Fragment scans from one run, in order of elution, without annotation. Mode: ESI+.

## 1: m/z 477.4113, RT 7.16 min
133.0851 135
177.1134 66
276.1599 68
285.2764 67
362.2215 108
370.7352 100
373.7173 70
460.3313 85
468.8454 999
469.3464 565
469.8477 167
471.3235 458
471.8258 293
472.8249 65

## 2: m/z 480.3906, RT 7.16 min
141.1122 202
177.1101 154
221.1381 183
362.2276 183
371.2369 154
468.8459 821
469.3425 507
469.8469 413
471.3199 999
471.8217 346
472.3220 286
477.3564 389
477.8600 288
478.3593 161

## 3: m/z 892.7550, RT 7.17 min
133.0883 261
177.1125 202
197.2287 202
221.1355 252
265.1690 174
285.2785 170
337.1035 156
479.3877 156
499.3677 119
621.9846 147
831.6084 147
875.6301 999
876.6286 179
877.6382 238

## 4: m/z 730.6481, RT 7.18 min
115.1097 159
116.1103 120
117.0913 134
173.1535 999
175.1318 186
191.1623 109
231.1964 573
232.1976 200
289.2359 262
347.2824 198
405.3200 122
713.5406 376
714.5466 192
727.9976 100

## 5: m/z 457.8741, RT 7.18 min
133.0861 169
199.1194 94
232.1270 129
340.2107 91
349.2179 105
351.2041 175
446.8321 547
447.3305 489
447.8363 194
449.3114 999
449.8133 612
450.3090 199
455.3436 263
455.8478 274

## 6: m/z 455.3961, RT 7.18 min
133.0878 169
285.2754 109
333.1903 126
340.2072 175
348.7193 179
351.2032 184
427.2935 139
438.3222 135
438.8185 179
446.8319 999
447.3346 884
447.8324 177
449.3102 792
449.8120 482

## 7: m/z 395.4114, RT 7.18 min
95.0829 419
105.0703 709
116.0568 403
131.0834 548
142.0756 419
145.0999 483
160.1156 403
212.1599 451
255.2156 644
301.2899 790
377.3257 467
380.3796 999
385.0947 419
385.7231 403

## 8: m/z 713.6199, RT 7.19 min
115.1115 470
116.1146 147
117.0907 247
173.1543 999
175.1329 94
231.1964 524
233.1700 99
289.2358 338
291.2105 109
298.7382 104
347.2780 125
405.3289 117
407.3023 97
711.4601 107

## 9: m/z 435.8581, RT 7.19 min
133.0845 303
177.1145 267
188.1049 214
232.1331 267
318.1936 303
327.2067 206
329.1894 627
377.2135 214
424.8200 332
425.3198 676
425.8208 404
427.2991 999
427.7996 611
433.3360 243

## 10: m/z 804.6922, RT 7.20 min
133.0852 386
177.1108 432
221.1403 177
256.9577 116
265.1669 144
285.2740 269
329.3055 163
417.3552 153
479.4094 116
529.3116 149
547.2796 130
787.5822 999
788.5871 297
790.5733 172

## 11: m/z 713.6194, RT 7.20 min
115.1116 298
117.0900 106
159.1359 109
173.1533 999
174.1580 177
175.1351 106
185.1264 131
231.1933 576
232.1999 147
261.2011 128
289.2406 136
291.2166 136
337.1046 98
347.2773 134

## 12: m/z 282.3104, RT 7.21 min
93.0690 214
97.1020 488
100.0728 210
114.0940 224
128.1061 588
149.1336 465
156.1376 264
163.1476 274
165.1644 296
212.1994 233
247.2423 999
248.2459 228
265.2523 848
266.2554 310

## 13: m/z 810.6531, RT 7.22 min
133.0867 287
154.0902 287
284.2080 362
339.2885 300
365.1335 375
430.1553 350
553.6419 350
763.1485 375
789.5913 487
796.5707 300
806.6118 961
807.5228 300
807.6129 999
807.6973 337

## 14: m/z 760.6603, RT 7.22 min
89.0609 162
133.0852 307
134.0863 195
177.1148 184
265.1627 130
285.2758 372
309.1904 245
329.3079 137
353.2159 105
373.3421 112
547.3431 285
743.5500 999
744.5566 401
745.5404 115

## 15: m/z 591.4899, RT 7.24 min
105.0701 30
109.1010 23
121.0997 23
123.1175 23
131.0851 27
157.1001 27
337.0984 23
411.3616 999
412.3663 362
413.3667 33
414.3636 24
429.3756 104
430.3711 58
589.4241 23

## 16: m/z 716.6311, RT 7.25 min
133.0851 349
177.1127 156
221.1387 156
241.2507 111
265.1669 97
285.2777 140
286.2852 73
309.1927 143
329.3044 194
353.2201 124
503.3021 78
699.5229 999
700.5285 500
701.5320 94

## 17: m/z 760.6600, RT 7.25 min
97.1019 255
133.0838 235
201.1289 255
221.1302 353
309.1781 294
329.3152 333
337.1386 235
365.1293 323
449.3068 382
450.3101 343
547.3256 245
611.4678 255
743.5528 999
744.5565 490

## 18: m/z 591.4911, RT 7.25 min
107.0480 50
131.9836 35
147.1177 64
163.1056 35
249.1492 57
255.2078 37
271.2112 50
337.1048 51
393.3541 57
411.3626 999
412.3648 254
413.3609 49
429.3739 213
430.3819 43

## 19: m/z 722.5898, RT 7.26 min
117.0886 241
133.1120 268
173.1505 287
231.2020 231
270.2167 231
301.2188 241
337.0965 305
381.1069 352
512.4252 361
589.9597 231
714.0327 231
718.5432 518
719.5543 999
720.5700 379

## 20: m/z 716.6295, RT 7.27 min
115.1116 228
133.0863 271
173.1520 285
177.1100 364
214.1529 143
221.1365 136
285.2829 243
309.1874 139
337.1067 139
503.3024 178
699.5266 999
700.5271 778
701.5328 146
714.4822 136

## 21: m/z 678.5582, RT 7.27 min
139.1357 25
151.1135 28
184.0755 25
337.1039 540
338.1087 137
339.1142 44
365.1350 999
366.1366 216
367.1379 44
381.2106 26
657.4970 26
658.5156 30
675.5372 35
676.5284 30

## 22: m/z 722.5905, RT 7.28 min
115.0992 594
185.1317 642
214.1685 547
245.1328 594
261.1689 547
269.7154 666
299.2468 547
301.2166 690
327.7535 547
381.1181 737
482.3827 571
542.4529 547
714.0129 832
719.5502 999

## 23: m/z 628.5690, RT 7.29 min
133.0854 189
177.1109 152
221.1377 115
241.2524 56
265.1647 48
266.1685 40
285.2781 146
309.1913 64
329.3036 195
353.2198 49
415.2540 146
611.4738 999
612.4736 393
613.4761 118

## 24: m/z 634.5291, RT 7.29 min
149.0578 373
232.1271 328
275.1609 313
286.2898 418
322.1873 447
325.2028 328
337.1062 820
367.1467 373
418.2719 373
429.9408 373
431.4179 328
614.4926 447
631.5040 999
632.4818 388

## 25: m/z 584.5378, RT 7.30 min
133.0836 317
177.1110 206
222.1427 103
265.1656 111
285.2775 157
329.3021 179
330.3015 100
337.0962 95
353.2180 95
371.2267 375
523.4196 95
567.4455 999
568.4482 461
569.4594 195

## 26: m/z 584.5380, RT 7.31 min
133.0860 232
177.1129 111
197.2256 43
221.1370 80
265.1632 82
283.1742 46
285.2777 142
309.1941 40
329.3044 130
371.2287 177
372.2361 49
567.4470 999
568.4477 498
569.4508 86

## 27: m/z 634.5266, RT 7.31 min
163.0675 888
167.0702 888
176.9095 777
213.0469 851
252.1394 999
325.1915 888
393.3512 888
492.3241 777
533.2865 851
591.7961 962
598.4116 851
607.4431 925
614.4975 814
631.5109 777

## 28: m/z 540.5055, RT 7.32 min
133.0867 128
177.1102 79
221.1337 75
265.1597 126
283.1834 77
285.2812 90
327.2018 232
328.1985 138
329.3052 136
341.2250 53
420.7726 59
523.4199 999
524.4304 222
525.4229 138

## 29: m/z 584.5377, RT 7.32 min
133.0857 162
177.1108 185
178.1163 52
221.1405 136
241.2508 43
265.1646 74
285.2779 62
286.2842 52
329.3050 90
371.2287 233
479.3907 45
567.4467 999
568.4523 453
569.4467 60

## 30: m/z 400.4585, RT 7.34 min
109.1026 45
121.0638 34
123.1200 37
137.1263 34
203.0905 36
209.1589 36
287.3474 36
337.1716 41
338.3804 65
373.7211 54
382.4035 999
383.3255 37
383.4044 466
384.4070 41

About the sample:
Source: Homo sapiens
Instrument: maXis
Sample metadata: material: skin swab
Study: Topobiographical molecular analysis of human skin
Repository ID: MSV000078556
